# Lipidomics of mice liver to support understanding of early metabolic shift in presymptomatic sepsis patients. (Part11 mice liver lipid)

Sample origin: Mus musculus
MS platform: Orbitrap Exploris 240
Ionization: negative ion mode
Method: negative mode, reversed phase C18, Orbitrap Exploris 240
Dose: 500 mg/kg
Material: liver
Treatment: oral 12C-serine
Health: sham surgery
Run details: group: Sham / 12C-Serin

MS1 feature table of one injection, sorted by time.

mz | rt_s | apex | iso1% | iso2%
712.492 | 405 | 3.8e5 | 45 | -
939.161 | 405 | 3.2e5 | 69 | 70
868.551 | 405 | 2.6e5 | - | -
727.107 | 405 | 2.5e5 | 63 | 72
983.527 | 405 | 2.0e5 | - | -
998.493 | 405 | 1.7e5 | - | -
201.071 | 405 | 1.7e5 | - | -
1013.538 | 405 | 1.4e5 | - | -
313.078 | 405 | 1.4e5 | - | -
910.513 | 405 | 9.5e4 | - | -
445.238 | 405 | 8.0e4 | - | -
803.196 | 405 | 7.7e4 | - | -
1006.482 | 405 | 6.7e4 | - | -
903.525 | 405 | 3.6e5 | 42 | -
965.543 | 405 | 2.5e5 | - | -
203.074 | 405 | 1.7e5 | - | -
212.644 | 405 | 1.4e5 | - | -
465.247 | 405 | 1.4e5 | - | -
1000.490 | 405 | 1.1e5 | - | -
318.023 | 405 | 7.7e4 | - | -
344.135 | 405 | 7.1e4 | - | -
491.359 | 406 | 4.3e5 | - | -
879.214 | 406 | 1.2e5 | - | -
227.494 | 406 | 9.0e4 | - | -
203.087 | 407 | 2.9e5 | - | -
984.539 | 407 | 2.6e5 | - | -
790.537 | 407 | 1.8e5 | - | -
791.530 | 407 | 1.3e5 | - | -
997.505 | 407 | 1.1e5 | - | -
212.894 | 407 | 1.0e5 | - | -
868.466 | 407 | 8.0e4 | - | -
806.494 | 407 | 1.5e5 | 52 | -
608.330 | 407 | 1.2e5 | 62 | -
724.491 | 407 | 1.0e5 | - | -
449.312 | 407 | 9.5e4 | - | -
964.540 | 408 | 3.7e5 | - | -
936.533 | 408 | 1.4e5 | - | -
565.281 | 408 | 1.2e5 | - | -
999.495 | 408 | 1.1e5 | - | -
1033.531 | 408 | 1.1e5 | - | -
898.153 | 408 | 7.3e4 | - | -
966.543 | 409 | 1.7e5 | - | -
535.289 | 409 | 8.1e4 | - | -
1110.476 | 409 | 3.0e5 | 57 | -
970.493 | 409 | 2.5e5 | - | -
804.106 | 409 | 2.4e5 | 74 | 35
1038.480 | 409 | 2.0e5 | 55 | 45
985.541 | 409 | 1.5e5 | - | -
1065.491 | 409 | 1.2e5 | 81 | -
1094.497 | 409 | 8.0e4 | - | -
934.521 | 410 | 4.4e5 | - | -
607.328 | 410 | 3.2e5 | - | -
843.533 | 410 | 2.8e5 | - | -
803.105 | 410 | 2.7e5 | - | -
1002.509 | 410 | 2.1e5 | 65 | -
1109.474 | 410 | 1.5e5 | - | -
1184.482 | 410 | 1.2e5 | - | -
1054.458 | 410 | 1.1e5 | 45 | -
507.294 | 410 | 1.1e5 | - | -
801.125 | 410 | 8.5e4 | - | -
770.512 | 410 | 8.3e4 | - | -
898.488 | 410 | 8.0e4 | - | -
995.491 | 410 | 7.0e4 | - | -
1042.491 | 410 | 6.9e4 | - | -
750.529 | 410 | 3.2e5 | - | -
910.513 | 410 | 1.3e5 | 36 | -
1032.529 | 410 | 1.2e5 | - | -
1064.485 | 411 | 1.5e5 | - | -
1246.450 | 411 | 9.0e4 | - | -
239.903 | 411 | 8.4e4 | - | -
300.003 | 411 | 7.1e4 | - | -
1116.493 | 412 | 3.1e5 | 50 | 25
976.505 | 412 | 1.3e5 | 59 | 44
1106.470 | 412 | 9.3e4 | - | -
960.477 | 412 | 8.0e4 | - | -
1185.486 | 412 | 6.9e4 | - | -
1178.462 | 412 | 1.7e5 | 57 | -
751.531 | 412 | 1.4e5 | 28 | -
1007.149 | 412 | 8.9e4 | 90 | 74
1132.474 | 412 | 8.4e4 | - | -
931.130 | 412 | 6.7e4 | - | -
271.007 | 414 | 2.0e5 | - | -
313.054 | 414 | 9.0e4 | - | -
271.921 | 415 | 8.6e4 | - | -
257.955 | 415 | 8.0e4 | - | -
543.224 | 415 | 6.7e4 | - | -
204.974 | 416 | 2.7e5 | - | -
254.957 | 416 | 1.8e5 | - | -
1080.529 | 416 | 1.2e5 | - | -
1090.492 | 416 | 8.5e4 | - | -
1210.497 | 416 | 7.2e4 | - | -
709.481 | 417 | 2.1e5 | 42 | -
502.137 | 417 | 1.3e5 | - | -
996.506 | 417 | 1.3e5 | - | -
1074.521 | 418 | 4.2e5 | 64 | -
1012.550 | 418 | 4.1e5 | - | -
252.997 | 418 | 2.8e5 | - | -
504.135 | 418 | 8.8e4 | 32 | -
1272.465 | 418 | 8.5e4 | 65 | -
203.978 | 418 | 7.6e4 | - | -
885.550 | 418 | 7.0e4 | 51 | -
928.538 | 418 | 2.5e5 | 61 | 23
239.949 | 418 | 1.7e5 | - | -
961.543 | 418 | 1.6e5 | 46 | -
990.556 | 418 | 1.5e5 | 67 | 41
924.500 | 418 | 1.4e5 | - | -
225.897 | 418 | 1.4e5 | - | -
1204.478 | 418 | 1.2e5 | 63 | -
1081.545 | 418 | 1.1e5 | 48 | -
1010.554 | 418 | 8.6e4 | 63 | -
1135.487 | 418 | 8.1e4 | - | -
1067.499 | 418 | 7.1e4 | 60 | -
1059.547 | 418 | 6.9e4 | 56 | -
318.937 | 418 | 6.7e4 | - | -
788.522 | 419 | 2.9e5 | 45 | -
893.565 | 419 | 1.8e5 | 52 | 12
1136.492 | 419 | 1.6e5 | 64 | -
306.937 | 419 | 1.5e5 | - | -
512.166 | 419 | 1.1e5 | - | -
1028.524 | 419 | 9.0e4 | 93 | 53
1024.509 | 419 | 8.2e4 | - | -
960.536 | 420 | 1.7e5 | - | -
986.472 | 420 | 1.5e5 | 58 | -
229.874 | 420 | 1.4e5 | - | -
869.552 | 420 | 1.1e5 | - | -
1038.549 | 420 | 8.6e4 | - | -
211.949 | 420 | 8.5e4 | - | -
222.985 | 420 | 7.9e4 | - | -
467.190 | 420 | 7.3e4 | 33 | -
877.125 | 420 | 7.1e4 | 68 | 87
1080.473 | 420 | 7.0e4 | 55 | 43
918.481 | 420 | 2.5e5 | 52 | 26
1013.554 | 420 | 2.3e5 | 31 | -
348.984 | 420 | 7.0e4 | - | -
300.013 | 420 | 7.0e4 | - | -
856.511 | 421 | 3.3e5 | 57 | -
228.960 | 421 | 2.5e5 | - | -
1142.510 | 421 | 1.8e5 | 66 | 28
1018.499 | 421 | 8.0e4 | - | -
1091.505 | 421 | 7.3e4 | 79 | -
925.502 | 421 | 7.3e4 | - | -
212.946 | 421 | 7.0e4 | - | -
1058.544 | 421 | 6.7e4 | - | -
750.506 | 422 | 3.1e5 | 44 | 17
219.845 | 424 | 4.0e5 | - | -
712.492 | 424 | 2.1e5 | 39 | 12
261.892 | 424 | 1.3e5 | - | -
248.960 | 424 | 9.8e4 | - | -
248.900 | 424 | 9.3e4 | - | -
263.889 | 424 | 9.2e4 | - | -
494.106 | 424 | 9.0e4 | - | -
274.960 | 424 | 8.2e4 | - | -
231.917 | 424 | 7.1e4 | - | -
341.049 | 424 | 4.2e5 | - | -
215.868 | 424 | 2.0e5 | - | -
242.943 | 425 | 3.5e5 | 5 | -
294.885 | 425 | 9.7e4 | - | -
308.908 | 425 | 7.9e4 | - | -
205.840 | 426 | 2.0e5 | - | -
207.837 | 426 | 1.9e5 | - | -
217.866 | 426 | 1.2e5 | - | -
229.920 | 426 | 9.8e4 | - | -
492.109 | 426 | 8.4e4 | - | -
257.819 | 426 | 1.2e5 | - | -
226.966 | 426 | 7.4e4 | - | -
288.936 | 427 | 2.1e5 | - | -
440.888 | 427 | 1.9e5 | - | -
372.901 | 427 | 1.5e5 | - | -
378.918 | 427 | 1.2e5 | - | -
570.846 | 427 | 1.0e5 | - | -
508.876 | 427 | 1.0e5 | - | -
767.519 | 427 | 9.0e4 | - | -
906.502 | 428 | 3.4e5 | - | -
221.842 | 428 | 2.7e5 | - | -
898.087 | 428 | 2.3e5 | 56 | 43
896.089 | 428 | 2.0e5 | 65 | -
974.489 | 428 | 1.9e5 | 58 | -
255.822 | 428 | 1.2e5 | - | -
828.507 | 428 | 1.1e5 | 52 | -
906.118 | 428 | 1.9e5 | 71 | 102
912.519 | 428 | 1.9e5 | 50 | 15
701.297 | 428 | 1.7e5 | 53 | 29
310.931 | 428 | 1.6e5 | - | -
859.198 | 428 | 1.2e5 | 83 | 75
434.872 | 428 | 1.0e5 | - | -
1036.460 | 428 | 7.1e4 | - | -
766.515 | 429 | 1.9e5 | - | -
1042.477 | 429 | 1.1e5 | 54 | -
768.515 | 429 | 9.2e4 | 37 | -
502.859 | 429 | 9.1e4 | - | -
937.175 | 429 | 8.8e4 | 75 | 63
321.904 | 429 | 7.3e4 | - | -
342.051 | 429 | 6.9e4 | - | -
790.538 | 430 | 2.4e5 | 57 | 16
907.505 | 430 | 1.7e5 | - | -
1083.495 | 431 | 2.8e5 | 52 | 34
983.518 | 431 | 1.6e5 | - | -
943.507 | 431 | 1.1e5 | - | -
1005.496 | 431 | 9.6e4 | - | -
1001.519 | 432 | 2.7e5 | 55 | -
1021.523 | 432 | 2.4e5 | 48 | -
231.932 | 432 | 2.3e5 | - | -
1092.493 | 432 | 1.7e5 | 55 | -
969.509 | 432 | 1.5e5 | 46 | -
554.479 | 432 | 1.4e5 | - | -
622.467 | 432 | 1.2e5 | - | -
978.508 | 432 | 1.2e5 | - | -
952.505 | 432 | 1.0e5 | - | -
1154.463 | 432 | 9.4e4 | - | -
1028.438 | 432 | 8.9e4 | - | -
1151.479 | 432 | 8.7e4 | 83 | -
999.529 | 432 | 7.8e4 | - | -
968.485 | 432 | 7.5e4 | - | -
1040.479 | 432 | 7.4e4 | - | -
973.520 | 432 | 6.7e4 | - | -
962.534 | 432 | 4.1e5 | - | -
585.329 | 432 | 3.3e5 | 41 | 17
946.494 | 432 | 1.4e5 | - | -
818.158 | 432 | 1.3e5 | 71 | 36
962.471 | 432 | 1.0e5 | - | -
861.550 | 432 | 1.0e5 | - | -
1030.463 | 432 | 8.9e4 | - | -
1025.509 | 433 | 2.4e5 | - | -
1086.475 | 433 | 1.8e5 | - | -
1031.536 | 433 | 1.4e5 | - | -
817.534 | 434 | 4.1e5 | - | -
491.359 | 434 | 4.0e5 | - | -
940.540 | 434 | 2.3e5 | - | -
911.527 | 434 | 1.8e5 | - | -
817.158 | 434 | 1.5e5 | - | -
206.638 | 434 | 8.2e4 | - | -
203.082 | 435 | 2.6e5 | - | -
201.071 | 435 | 2.1e5 | - | -
960.537 | 435 | 1.3e5 | - | -
766.521 | 435 | 3.0e5 | - | -
203.074 | 435 | 2.6e5 | - | -
826.642 | 435 | 2.6e5 | - | -
767.535 | 435 | 1.6e5 | - | -
826.692 | 435 | 1.6e5 | - | -
907.433 | 435 | 1.2e5 | - | -
206.643 | 435 | 1.2e5 | - | -
804.197 | 435 | 9.7e4 | - | -
902.591 | 436 | 1.9e5 | - | -
343.995 | 437 | 1.5e5 | - | -
862.432 | 437 | 1.2e5 | - | -
764.561 | 437 | 9.9e4 | - | -
277.184 | 437 | 9.3e4 | - | -
421.226 | 438 | 1.9e5 | - | -
227.494 | 438 | 1.1e5 | - | -
924.481 | 439 | 3.2e5 | 62 | -
958.524 | 439 | 2.3e5 | - | -
377.273 | 439 | 1.6e5 | - | -
206.894 | 439 | 7.4e4 | - | -
860.474 | 439 | 3.1e5 | 50 | -
896.487 | 439 | 2.4e5 | 62 | -
803.195 | 439 | 1.5e5 | - | -
941.544 | 439 | 1.4e5 | 66 | -
896.553 | 440 | 4.0e5 | - | -
910.524 | 440 | 2.6e5 | - | -
876.490 | 440 | 2.3e5 | 49 | -
818.530 | 441 | 3.1e5 | 50 | -
911.568 | 441 | 2.3e5 | 56 | -
846.474 | 441 | 2.2e5 | - | -
820.466 | 441 | 1.6e5 | - | -
449.312 | 441 | 9.9e4 | - | -
1026.511 | 441 | 8.3e4 | - | -
305.216 | 441 | 7.0e4 | - | -
960.453 | 441 | 3.8e5 | 61 | -
766.529 | 441 | 2.3e5 | - | -
726.507 | 441 | 1.6e5 | - | -
1093.494 | 441 | 6.7e4 | - | -
1024.504 | 442 | 4.3e5 | - | -
686.484 | 442 | 2.2e5 | - | -
884.517 | 442 | 1.9e5 | - | -
1022.422 | 442 | 1.6e5 | - | -
882.449 | 442 | 1.1e5 | - | -
1090.412 | 442 | 6.9e4 | - | -
1030.522 | 442 | 6.8e4 | - | -
898.482 | 443 | 3.4e5 | 54 | -
963.538 | 443 | 2.2e5 | - | -
1086.475 | 443 | 1.4e5 | - | -
847.479 | 443 | 1.4e5 | - | -
746.513 | 443 | 1.3e5 | - | -
1040.485 | 443 | 1.0e5 | - | -
966.469 | 443 | 8.8e4 | - | -
1092.494 | 443 | 1.2e5 | - | -
914.461 | 443 | 1.0e5 | - | -
822.466 | 443 | 8.0e4 | - | -
1154.463 | 443 | 7.8e4 | - | -
1014.484 | 443 | 7.5e4 | - | -
608.330 | 443 | 6.7e4 | - | -
1028.440 | 444 | 1.3e5 | - | -
978.511 | 444 | 9.1e4 | - | -
973.512 | 444 | 9.1e4 | - | -
346.018 | 445 | 4.3e5 | 15 | -
228.960 | 445 | 1.8e5 | - | -
252.997 | 445 | 1.7e5 | - | -
271.007 | 445 | 1.2e5 | - | -
962.470 | 445 | 1.1e5 | - | -
440.888 | 445 | 7.8e4 | - | -
843.549 | 445 | 3.4e5 | 62 | 26
494.245 | 445 | 3.1e5 | 23 | -
207.976 | 445 | 2.8e5 | - | -
341.049 | 445 | 2.5e5 | - | -
204.974 | 445 | 1.4e5 | - | -
1112.491 | 445 | 1.1e5 | 46 | 57
254.957 | 445 | 1.1e5 | - | -
288.936 | 445 | 9.4e4 | - | -
242.943 | 446 | 1.5e5 | - | -
465.247 | 446 | 1.2e5 | - | -
972.505 | 446 | 1.2e5 | - | -
306.937 | 446 | 1.0e5 | - | -
372.901 | 446 | 9.0e4 | - | -
221.843 | 446 | 8.8e4 | - | -
815.505 | 446 | 8.0e4 | - | -
222.028 | 446 | 7.2e4 | - | -
1050.520 | 447 | 3.3e5 | 54 | 22
304.914 | 447 | 3.1e5 | - | -
869.566 | 447 | 1.8e5 | - | -
219.845 | 447 | 1.7e5 | - | -
239.949 | 447 | 1.7e5 | - | -
225.897 | 447 | 1.5e5 | - | -
932.104 | 447 | 1.3e5 | - | -
215.868 | 447 | 1.2e5 | - | -
1056.534 | 447 | 1.0e5 | - | -
502.137 | 447 | 1.0e5 | - | -
229.874 | 447 | 9.5e4 | - | -
504.135 | 447 | 8.5e4 | - | -
217.866 | 447 | 8.2e4 | - | -
512.166 | 447 | 8.2e4 | - | -
207.837 | 447 | 7.8e4 | - | -
241.946 | 447 | 7.2e4 | - | -
1180.476 | 447 | 7.2e4 | - | -
1041.491 | 447 | 7.0e4 | - | -
842.546 | 447 | 4.3e5 | - | -
869.165 | 447 | 3.7e5 | 87 | 93
988.549 | 447 | 3.4e5 | 60 | 18
904.540 | 447 | 2.2e5 | 72 | -
903.150 | 447 | 1.4e5 | 79 | 49
1118.507 | 447 | 1.4e5 | 56 | -
967.558 | 447 | 9.7e4 | - | -
1014.551 | 447 | 9.3e4 | - | -
940.474 | 447 | 6.7e4 | - | -
986.469 | 448 | 3.2e5 | 55 | -
894.480 | 448 | 2.0e5 | 51 | -
749.581 | 448 | 1.9e5 | 43 | -
886.490 | 448 | 1.7e5 | 45 | -
872.486 | 448 | 1.6e5 | 70 | -
911.532 | 448 | 1.3e5 | - | -
896.185 | 448 | 1.3e5 | 74 | -
848.481 | 448 | 9.9e4 | 65 | -
1054.455 | 448 | 9.4e4 | - | -
344.135 | 448 | 8.9e4 | - | -
934.460 | 448 | 7.6e4 | - | -
565.281 | 448 | 7.1e4 | - | -
648.482 | 448 | 3.5e5 | 44 | -
924.498 | 448 | 2.8e5 | 49 | 39
902.505 | 448 | 1.5e5 | - | -
813.538 | 448 | 9.9e4 | - | -
833.513 | 448 | 9.8e4 | - | -
986.552 | 448 | 8.7e4 | - | -
1116.425 | 448 | 7.2e4 | - | -
934.103 | 448 | 7.2e4 | - | -
864.575 | 449 | 4.4e5 | 53 | -
947.181 | 449 | 3.0e5 | 69 | 69
570.466 | 449 | 1.9e5 | - | -
711.496 | 449 | 1.2e5 | - | -
1048.440 | 449 | 1.1e5 | - | -
820.155 | 450 | 3.3e5 | 47 | -
815.178 | 450 | 3.1e5 | 72 | -
950.493 | 450 | 2.5e5 | 75 | -
994.495 | 450 | 1.0e5 | 46 | -
874.496 | 450 | 7.9e4 | - | -
744.563 | 450 | 2.9e5 | - | -
837.186 | 451 | 1.7e5 | - | -
923.501 | 451 | 1.7e5 | - | -
671.100 | 451 | 9.7e4 | - | -
656.068 | 451 | 8.8e4 | - | -
1063.480 | 451 | 8.0e4 | - | -
655.066 | 451 | 6.8e4 | - | -
1068.493 | 452 | 1.1e5 | - | -
738.506 | 452 | 8.2e4 | - | -
936.538 | 453 | 2.5e5 | - | -
1061.476 | 453 | 9.5e4 | - | -
743.542 | 454 | 1.8e5 | - | -
873.556 | 454 | 1.5e5 | - | -
745.566 | 454 | 1.2e5 | - | -
227.496 | 454 | 1.1e5 | - | -
200.644 | 454 | 2.2e5 | - | -
935.528 | 454 | 9.4e4 | - | -
200.894 | 455 | 1.2e5 | - | -
757.190 | 456 | 1.4e5 | - | -
834.566 | 456 | 1.1e5 | - | -
227.492 | 456 | 8.7e4 | - | -
200.888 | 456 | 8.3e4 | - | -
742.538 | 456 | 3.5e5 | - | -
993.487 | 456 | 2.2e5 | 53 | -
989.493 | 456 | 1.7e5 | - | -
445.084 | 456 | 1.2e5 | - | -
685.150 | 456 | 1.1e5 | - | -
